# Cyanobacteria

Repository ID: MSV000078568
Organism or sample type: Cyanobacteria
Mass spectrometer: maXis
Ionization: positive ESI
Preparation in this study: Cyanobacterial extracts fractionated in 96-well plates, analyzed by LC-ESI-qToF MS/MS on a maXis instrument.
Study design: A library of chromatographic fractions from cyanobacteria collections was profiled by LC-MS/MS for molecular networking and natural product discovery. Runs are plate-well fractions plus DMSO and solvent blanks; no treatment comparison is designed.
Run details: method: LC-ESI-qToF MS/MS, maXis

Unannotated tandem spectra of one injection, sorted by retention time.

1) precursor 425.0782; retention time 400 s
117.0690 8
145.0657 10
153.0470 21
154.0682 42
155.0434 6
155.0677 5
181.0395 15
183.0354 6
189.0228 13
191.0142 7
252.9948 100
253.9978 7
254.9928 91
255.9946 17
256.9889 35
423.0831 62
423.4297 6
425.0800 99

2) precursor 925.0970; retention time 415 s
275.0835 11
288.9325 5
317.0901 4
321.9426 5
403.1540 5
411.9409 4
455.9528 4
677.9791 5
741.1511 4
753.7092 4
789.9882 9
805.7028 5
854.8505 5
883.0812 5
920.3301 5
922.0106 100
922.1558 5
923.0132 29

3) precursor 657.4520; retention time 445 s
192.1313 7
253.1093 9
255.1144 7
272.1849 8
304.2061 7
319.2268 7
361.0328 7
375.9164 8
462.1096 6
520.1010 8
584.1955 7
588.8565 8
599.2664 10
637.4041 7
653.4117 7
654.2808 8
655.3667 10
657.4553 100

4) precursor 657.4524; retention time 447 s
133.9770 8
140.0500 9
141.0103 8
158.9662 8
220.9305 8
249.1134 10
253.0998 11
257.9355 8
265.9559 8
293.2913 10
295.2065 9
393.1342 9
469.1570 8
540.0741 8
638.6406 8
652.7758 10
653.4370 8
657.4554 100

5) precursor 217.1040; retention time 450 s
141.0034 9
158.9614 9
175.1131 7
176.0123 7
177.1124 6
183.0629 7
211.2070 6
215.0510 6
215.0886 5
215.1269 6
217.1042 100

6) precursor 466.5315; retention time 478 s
133.9818 8
140.0526 14
226.9543 9
244.9720 8
253.1008 10
263.9445 11
274.9833 9
282.9009 8
383.3778 8
393.2017 9
395.3318 9
403.4977 9
430.2737 11
444.1646 11
463.2992 20
463.7759 15
464.3058 9
466.5331 100

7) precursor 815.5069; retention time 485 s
98.0564 8
156.9928 8
158.9665 15
226.9511 47
232.9831 7
291.1992 8
294.9449 8
405.1706 8
437.1458 10
540.8985 8
548.8473 9
707.9227 8
747.7491 10
748.7797 8
771.4724 8
812.5687 8
813.4928 11
815.5087 100

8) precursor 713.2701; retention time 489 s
126.0382 10
140.0530 54
141.0583 19
157.0794 26
235.0901 19
253.0984 27
254.1078 52
255.1155 12
443.0703 28
445.0700 16
459.0673 80
460.0696 22
461.0638 100
462.0749 21
463.0638 38
464.0668 12
711.2747 36
713.2758 57

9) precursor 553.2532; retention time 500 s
128.9546 3
133.0870 4
171.1039 3
216.9256 3
235.0958 4
253.1062 3
265.9557 3
277.2484 3
398.7538 4
419.1816 12
491.7267 3
503.1612 3
528.9757 4
534.8787 3
539.5100 4
545.2250 4
551.3557 30
553.2566 100

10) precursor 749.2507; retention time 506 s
158.9569 11
226.9491 11
256.9614 13
257.1273 11
275.0805 100
276.0836 23
381.0932 11
391.8369 11
396.1825 12
463.3856 15
479.8173 13
560.8618 12
615.7730 11
681.4323 13
683.4287 16
698.6954 13
709.3763 15
747.0296 11

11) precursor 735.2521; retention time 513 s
141.0553 8
141.9953 9
142.0522 8
158.9689 14
226.9541 8
249.0696 9
305.0913 100
306.0964 21
307.7398 10
429.0565 8
431.0931 10
441.3083 10
464.0552 11
466.0415 13
479.0587 13
480.0597 14
733.2579 14
735.2571 13

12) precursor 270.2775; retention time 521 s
134.9976 9
161.1321 7
251.2012 11
268.1260 7
270.2809 100

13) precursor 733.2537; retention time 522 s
140.0550 25
163.0452 10
167.0299 30
193.0516 12
235.1291 18
240.0322 11
305.0930 100
306.0973 14
307.0904 19
453.0259 11
463.0269 16
466.5626 13
467.0555 13
477.0539 30
479.0601 36
650.4204 13
729.2662 21
733.2621 27

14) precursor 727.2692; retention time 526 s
140.0530 64
141.0600 12
151.1504 11
157.0807 13
167.0274 23
183.0534 21
235.2075 21
281.0941 20
353.0408 13
441.0559 13
443.0722 18
461.0632 17
475.0620 88
476.0697 28
477.0582 100
478.0647 30
479.0611 31
727.2722 23

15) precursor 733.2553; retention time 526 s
109.1005 13
126.0355 11
140.0523 46
141.0624 11
167.0275 12
207.0974 13
229.0354 12
235.1262 24
287.0839 11
291.1934 12
305.0949 100
306.0939 19
448.0402 12
465.0562 18
477.0592 12
478.0732 15
479.0574 21
733.2622 16

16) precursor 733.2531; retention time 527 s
140.0521 16
142.0448 11
167.0283 10
226.9438 12
235.1243 15
235.2059 14
282.0981 12
305.0900 100
306.0931 18
375.2263 10
448.0469 15
467.0466 10
477.0612 16
478.0659 14
479.0589 22
499.1696 10
635.1824 12
733.2639 18

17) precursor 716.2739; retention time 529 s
140.0520 48
141.0591 30
142.0452 15
171.1380 12
183.0617 20
217.1979 13
236.0958 22
265.1003 17
283.1128 20
427.0585 15
443.0554 14
460.0692 24
461.0648 100
462.0655 33
463.0617 81
464.0648 13
465.0550 17
713.2783 17

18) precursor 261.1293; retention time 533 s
95.0622 7
128.9615 7
246.2227 7
259.0461 5
259.0756 7
259.1159 13
259.1934 7
259.2816 13
261.1309 100

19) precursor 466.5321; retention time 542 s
155.0288 12
179.1072 8
242.2817 15
262.9172 8
265.9692 10
272.9803 7
319.2164 8
330.9139 8
373.7204 10
427.2363 7
463.2993 8
463.7929 12
464.3009 9
466.5341 100

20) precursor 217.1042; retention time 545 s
123.0240 4
159.9718 6
175.9991 5
176.9615 5
176.9853 4
215.0860 5
215.1228 12
217.1057 100

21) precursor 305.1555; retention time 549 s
96.9186 6
115.0751 6
125.9775 7
173.1094 6
219.1742 6
245.0438 6
262.8625 5
280.9395 6
283.8693 6
303.0707 10
303.1059 11
305.1579 100

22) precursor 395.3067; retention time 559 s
107.9677 5
140.0521 33
140.9065 4
141.0578 9
142.0452 4
143.0527 4
157.0790 17
158.0794 5
171.9461 5
224.9127 5
241.2019 5
243.9421 4
319.2166 4
345.1883 4
357.1562 4
389.0375 5
393.2091 37
395.3092 100

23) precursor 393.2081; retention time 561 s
120.9883 7
132.0102 8
140.0546 25
244.8941 7
269.2511 6
271.1551 6
282.2348 8
307.2444 6
331.2550 6
337.1888 10
353.2962 9
354.2995 7
355.1804 6
362.1951 7
377.2802 6
388.3154 7
391.2538 6
393.2122 100

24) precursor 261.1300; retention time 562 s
129.0562 3
160.9926 4
171.0049 3
187.0561 3
258.2999 3
259.0457 3
259.0789 12
259.1164 5
259.2776 7
261.1315 100

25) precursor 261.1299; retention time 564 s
153.0254 4
179.9629 5
189.1278 4
237.0160 3
259.0788 10
259.1190 4
259.2902 8
261.1310 100

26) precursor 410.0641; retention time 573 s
99.0144 8
140.0537 76
189.0255 7
263.1180 9
318.1059 40
319.1028 14
320.1103 11
336.0923 11
337.0934 10
373.0901 68
374.0883 73
375.0887 47
376.0794 14
391.0770 47
392.0776 100
393.0761 59
394.0742 26
410.0649 43

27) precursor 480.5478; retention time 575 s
122.1029 7
144.0779 8
158.9613 9
230.2417 8
247.2010 7
270.3100 9
283.1955 9
301.9263 8
307.1011 7
310.2446 9
345.8981 7
353.1987 7
434.7227 7
437.2286 8
469.1830 8
477.3330 10
477.4445 8
480.5483 100

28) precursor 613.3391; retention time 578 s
226.9440 9
230.1182 9
273.1844 9
323.1043 8
339.2423 8
341.1512 8
406.9558 9
410.2543 12
423.3129 8
431.3769 9
547.1329 10
551.4056 8
576.3929 18
576.8829 10
577.3912 9
609.6703 9
611.3174 12
613.3478 100

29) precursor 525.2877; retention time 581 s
98.0051 12
140.0573 13
145.0664 9
184.8905 9
226.9538 19
373.2283 9
388.8408 11
389.0689 9
456.8372 9
464.5178 8
490.3029 10
496.3280 9
522.3358 8
522.4827 10
522.5968 47
523.2847 14
523.6058 25
525.2876 100

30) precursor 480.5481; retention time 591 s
90.9757 8
114.0949 7
199.1743 7
228.2708 8
247.1979 10
329.1167 10
366.8839 7
385.3362 8
393.3593 7
413.2665 8
433.2964 8
441.3335 9
442.3226 9
459.3159 9
477.3271 11
477.3836 8
478.2914 7
480.5489 100

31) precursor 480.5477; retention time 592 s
127.1326 6
141.0551 5
174.0373 5
188.1111 6
196.1105 6
228.8696 5
229.2642 5
247.1947 5
280.1323 5
280.9057 5
347.9183 7
386.8300 5
389.9600 5
406.2243 5
439.1908 5
446.2763 6
478.2797 5
480.5497 100

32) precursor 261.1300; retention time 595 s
124.9941 3
180.9602 4
187.0601 3
215.0886 3
230.8792 3
251.0426 2
258.2753 2
259.0839 11
259.1464 3
259.2807 5
261.1320 100

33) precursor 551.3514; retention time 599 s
130.9966 8
167.1437 8
182.0836 9
188.1027 8
227.2013 8
242.9229 11
265.9622 11
268.9599 8
297.0831 8
299.1002 9
366.3309 10
393.1338 8
481.2586 21
518.3408 9
532.2576 8
548.3565 15
549.3566 13
551.3498 100

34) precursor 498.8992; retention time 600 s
148.1386 9
158.9638 14
211.1748 8
226.9529 100
228.9507 11
294.9358 14
328.1459 8
357.2044 8
360.9153 9
362.9274 26
388.8417 16
428.7509 9
468.8206 8
495.5689 17
496.2339 12
496.3172 19
496.5674 14
497.3029 10

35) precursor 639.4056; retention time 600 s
90.9832 10
129.9962 12
140.0523 12
163.0370 8
204.1398 10
226.9538 12
253.0902 8
283.2554 8
332.8023 9
347.1724 8
361.1763 10
363.9389 9
373.2237 9
554.3151 11
569.3193 14
636.5182 14
637.4166 11
639.4067 100

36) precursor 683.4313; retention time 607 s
198.0834 9
216.0855 8
219.1772 12
226.9497 17
228.0637 8
238.9015 8
277.1693 8
281.0896 9
282.2787 8
283.1220 8
456.2759 7
482.8615 7
495.2290 8
600.2372 8
681.2429 8
681.3398 13
681.4221 22
683.4308 100

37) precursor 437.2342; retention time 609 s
127.0362 6
129.9851 5
140.0525 5
183.0547 7
185.8876 8
299.0284 8
300.9692 5
301.1815 7
319.0812 6
320.8570 9
321.8531 5
368.9187 6
369.8406 5
371.1604 5
402.7462 5
434.2821 12
435.2245 16
437.2358 100

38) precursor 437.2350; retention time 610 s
142.0664 4
175.1103 5
184.9002 5
231.0865 5
252.8768 4
265.1680 4
268.1580 4
302.1823 4
321.8560 5
371.1638 6
391.3567 4
402.7622 4
406.2202 4
414.9839 4
423.0504 4
434.2876 4
435.2750 5
437.2384 100

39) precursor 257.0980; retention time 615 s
111.0457 4
129.9826 4
130.9647 4
142.0473 4
183.0949 4
185.0391 5
187.0639 4
207.1795 4
213.9430 3
233.9040 5
239.1548 4
240.1547 5
242.0181 4
255.1228 4
255.1861 5
255.2128 3
257.1006 100

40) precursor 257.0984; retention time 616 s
105.0692 5
140.0570 7
162.0119 6
165.1684 7
189.1696 6
207.1800 6
211.0910 5
228.0903 5
233.9010 6
255.1143 5
255.1409 4
257.1008 100

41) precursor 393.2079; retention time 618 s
129.9874 6
158.9621 15
238.9014 8
254.9780 6
325.0568 6
331.1674 6
390.1845 5
391.1325 5
391.1719 6
391.2019 8
391.7074 8
393.2101 100

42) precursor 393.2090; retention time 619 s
120.9861 4
149.0254 6
158.9653 4
172.1078 5
226.9515 4
237.1144 4
289.1785 6
305.1513 4
324.8954 4
342.1405 4
362.1875 5
373.2205 4
377.2183 4
383.1128 4
389.2651 4
391.1887 10
391.3096 5
393.2097 100

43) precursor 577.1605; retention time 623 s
105.0692 12
140.0517 100
141.0581 15
171.1116 14
173.0776 11
183.0576 13
226.9555 13
235.0864 15
235.2064 11
253.0991 47
254.1042 19
283.1115 35
284.1054 13
285.1082 16
362.9363 11
444.8688 11
451.0525 10
575.3776 30

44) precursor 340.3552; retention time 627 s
133.0918 8
223.1313 6
297.3172 7
322.3141 5
336.7468 5
337.1487 5
338.3402 8
340.3573 100

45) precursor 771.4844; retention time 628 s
129.9905 10
140.0523 13
158.9644 29
197.9738 10
200.9674 11
203.8726 17
226.9518 61
362.9250 28
404.7854 10
430.9147 40
498.8946 27
566.6695 11
566.8867 32
634.8719 25
701.3977 13
702.8493 13
769.5546 13
771.4886 100

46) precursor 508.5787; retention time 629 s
158.9621 5
188.1028 6
228.2226 5
265.9558 9
280.2588 6
397.8599 5
397.9076 5
437.2294 11
438.2318 7
441.2979 15
442.3018 6
445.0997 5
451.6826 5
469.3250 7
492.5585 5
506.2754 5
506.5757 7
508.5771 100

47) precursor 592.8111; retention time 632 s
133.9840 26
151.1137 21
173.0779 100
235.2058 23
243.1312 28
252.8768 73
253.1005 45
281.2995 22
282.3152 23
284.2950 21
320.8647 22
456.8415 40
525.2889 41
529.4704 23
547.2894 23
553.3789 23
573.3994 22
590.4400 32

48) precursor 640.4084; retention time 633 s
112.0147 15
140.0514 20
216.2462 15
225.1483 14
226.9495 16
271.1516 15
297.9796 14
356.2987 14
404.9178 14
430.9134 16
437.8780 15
503.5766 14
554.3109 21
569.3109 21
571.3060 14
637.3991 19
638.4246 22
640.4096 100

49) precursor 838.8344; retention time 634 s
56.0501 13
226.9521 100
273.7007 11
302.9334 11
362.9200 24
417.3999 12
430.9107 32
441.2979 14
442.2952 14
498.9005 11
566.8902 33
593.3904 12
634.8746 20
636.8614 10
702.8536 15
727.7845 11
771.4822 15
772.4734 11

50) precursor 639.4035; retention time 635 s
92.0551 8
135.0132 8
206.0751 9
226.9493 15
253.0976 8
254.1106 10
279.2001 9
283.1045 8
283.2600 14
311.3073 10
422.9678 8
433.2419 10
569.3059 17
636.3991 9
637.3379 8
637.3714 12
637.8757 8
639.4039 100

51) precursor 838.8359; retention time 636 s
129.9861 13
179.1121 11
216.9225 10
226.9520 100
266.9660 10
294.9539 12
362.9299 18
415.1697 10
420.3033 11
430.9185 27
441.2978 17
498.8949 13
500.9710 13
566.8914 16
634.8756 13
702.8647 17
771.4766 14
773.4914 13

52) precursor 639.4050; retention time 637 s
136.9093 7
226.9537 19
227.2015 8
253.0947 7
265.9656 8
298.9146 9
362.9146 12
377.9991 8
437.2076 7
453.8255 8
467.8215 7
569.3099 11
586.5549 7
635.6163 7
637.2280 9
637.3655 16
637.6802 7
639.4086 100

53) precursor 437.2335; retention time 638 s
146.0004 6
184.8892 17
214.2520 7
252.8754 11
253.0938 8
301.1663 12
304.9289 7
320.8629 11
347.7814 7
351.1113 7
397.0154 7
402.7545 8
404.2417 7
416.6888 9
434.2812 6
434.7315 9
435.2184 15
437.2344 100

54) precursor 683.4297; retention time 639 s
158.9668 8
226.9518 15
243.1159 7
271.1748 7
304.1544 8
310.9991 6
325.0641 8
410.6695 8
502.7869 6
513.9875 7
613.3448 13
614.9248 8
615.3839 6
619.9048 7
663.4578 6
681.4115 9
681.4557 8
683.4378 100

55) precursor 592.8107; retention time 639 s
133.0871 60
151.1040 34
157.0776 32
167.0283 39
173.0784 100
183.0629 32
370.0935 35
416.1775 36
456.8343 39
472.8853 33
524.8189 35
525.2906 52
526.2903 39
547.2864 48
573.4267 34
589.4609 33
590.5198 39
592.8047 32

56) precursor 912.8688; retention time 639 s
132.9930 11
200.9539 13
226.9518 45
265.9582 15
271.1191 9
371.0321 9
408.3899 10
430.9221 13
452.8176 9
494.5656 100
495.5692 16
496.5660 10
498.8896 10
568.9232 10
593.8272 10
671.9795 9
699.5016 10
779.7255 10

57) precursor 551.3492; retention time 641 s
122.0919 11
129.9867 11
254.2833 11
293.2096 11
301.1660 11
311.2024 10
323.2578 11
377.2103 11
420.1978 10
421.4390 10
481.2641 12
483.2722 10
504.2423 10
505.2554 11
548.8794 14
549.1592 13
549.3552 18
551.3527 100

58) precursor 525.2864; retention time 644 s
109.0748 9
184.8607 9
184.8929 13
210.1093 9
232.1271 8
252.8787 9
253.0906 8
298.3166 7
325.0605 9
333.1080 8
388.8572 15
480.5135 18
492.8180 8
518.8178 9
522.5999 58
523.2652 12
523.6053 31
525.2869 100

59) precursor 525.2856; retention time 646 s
108.0805 7
184.8884 14
185.9147 8
282.3219 10
320.8614 10
321.8667 7
388.8407 11
452.2626 7
455.3104 21
456.3169 11
456.8435 7
480.5089 15
481.5160 16
522.3744 8
522.5960 87
523.2967 10
523.5997 63
525.2862 100

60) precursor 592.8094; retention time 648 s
173.0762 76
174.0793 24
184.8956 43
226.9566 30
252.8791 32
320.8650 44
322.3315 29
388.8469 57
455.3075 42
456.3007 28
525.2827 45
525.8398 33
553.4206 33
571.0367 24
589.4376 26
590.3600 30
590.4240 100
590.8708 27

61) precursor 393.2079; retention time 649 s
146.0822 3
158.9651 4
162.9966 4
199.1717 4
226.9508 5
254.8796 5
325.0713 3
337.1560 6
362.2028 5
375.2419 3
390.1768 3
390.2600 4
390.7195 4
391.1484 4
391.2429 4
393.2094 100

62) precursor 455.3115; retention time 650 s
175.0239 6
185.8867 5
226.2458 6
258.9212 5
315.1615 10
317.1928 5
320.8591 8
322.9682 5
329.1892 6
369.7795 6
380.1735 5
413.1922 5
420.2920 5
453.2224 6
453.3005 11
453.3386 4
453.7964 6
455.3146 100

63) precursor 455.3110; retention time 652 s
175.0171 3
235.1048 2
252.8786 2
272.9499 2
275.1247 2
316.1828 2
320.8605 3
363.7680 2
385.1866 2
387.1781 2
395.2162 2
419.2530 2
437.2531 2
452.7912 2
453.2019 3
453.2475 2
453.3097 4
455.3130 100

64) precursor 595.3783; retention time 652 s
158.9642 18
215.0885 9
226.9494 21
242.9292 8
249.2106 9
264.2674 10
320.8617 19
356.9034 10
362.9177 13
375.1931 11
388.8439 14
390.8484 8
456.3070 12
460.9163 10
482.7729 9
509.2628 16
525.2861 19
595.3841 100

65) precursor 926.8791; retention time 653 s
226.9507 29
271.0925 7
305.1766 8
312.9990 8
362.9299 8
402.9617 9
411.0603 8
453.2876 9
494.5663 100
495.5694 45
496.5776 12
508.5934 9
583.8732 9
761.5421 9
776.7430 8
894.4067 9
923.0152 11
924.0945 8

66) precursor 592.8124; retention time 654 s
149.0922 33
151.1479 32
173.0809 63
252.8781 40
266.1154 32
283.1216 32
388.8525 33
413.2179 32
455.3114 100
456.3181 42
456.8477 60
510.5644 34
523.2830 36
525.2904 51
548.7580 34
589.3995 49
589.4430 34
590.4406 42

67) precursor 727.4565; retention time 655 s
122.0941 7
155.0671 6
158.9638 6
164.9998 6
203.0637 7
226.9515 15
250.0914 6
252.8765 12
316.2115 9
320.8632 10
323.2184 8
336.9254 7
363.9012 9
453.8766 7
456.8425 7
527.1784 8
704.1091 7
727.4583 100

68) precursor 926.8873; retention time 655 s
129.9895 9
226.9494 21
227.9913 10
265.9690 9
325.0602 13
430.9081 11
432.9153 8
447.8903 11
455.3023 9
466.2132 10
494.5663 100
495.5683 46
496.5740 9
503.8312 11
505.4452 9
634.8942 9
787.8502 8
923.0269 28

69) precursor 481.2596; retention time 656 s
221.0757 5
226.9450 5
228.2680 6
238.2527 5
256.2635 13
270.2872 5
431.9513 6
433.3318 12
434.3372 6
437.1914 5
437.3500 5
441.2969 14
442.3044 17
471.0951 5
474.7914 5
479.2352 5
479.2777 5
481.2618 100

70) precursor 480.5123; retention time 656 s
133.0871 6
149.0267 4
166.0856 5
209.0316 5
242.2893 4
256.2665 12
256.3049 4
326.3462 5
338.1652 6
434.3289 7
441.2959 33
452.9996 6
472.8202 5
474.3015 5
475.7286 4
478.2289 5
478.7895 6
480.5162 100

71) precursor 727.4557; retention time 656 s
158.9639 6
200.0686 6
226.9493 11
244.9346 6
252.8781 17
374.2285 6
388.8536 7
455.3026 10
456.3054 6
456.8242 10
489.8004 6
535.3856 6
540.8704 8
592.8171 8
673.9618 7
711.5623 7
723.4801 7
727.4578 100

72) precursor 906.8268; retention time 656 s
140.0572 9
158.9631 12
226.9506 100
227.9582 10
362.9205 18
363.9329 7
430.9157 11
441.2958 8
474.3101 7
494.5666 18
537.1323 8
566.8911 13
634.8727 9
642.9236 8
703.8627 7
770.8522 14
903.5649 16
904.5740 9

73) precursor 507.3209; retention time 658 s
127.0475 12
129.9884 14
155.0759 12
187.0699 19
195.1002 13
200.9621 13
243.1220 12
259.1230 12
282.3154 12
375.2071 13
437.2328 27
441.2977 17
442.3037 17
504.5157 19
505.3307 17
505.5275 31
505.8126 13
507.3263 100

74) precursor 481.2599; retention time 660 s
141.1518 4
149.0315 4
202.2279 4
226.9561 8
242.2895 4
256.2636 10
296.0895 5
318.0012 4
321.1464 4
343.2234 4
348.8731 4
441.2961 31
442.2982 14
478.4539 5
479.2515 4
479.2824 6
479.4160 5
481.2605 100
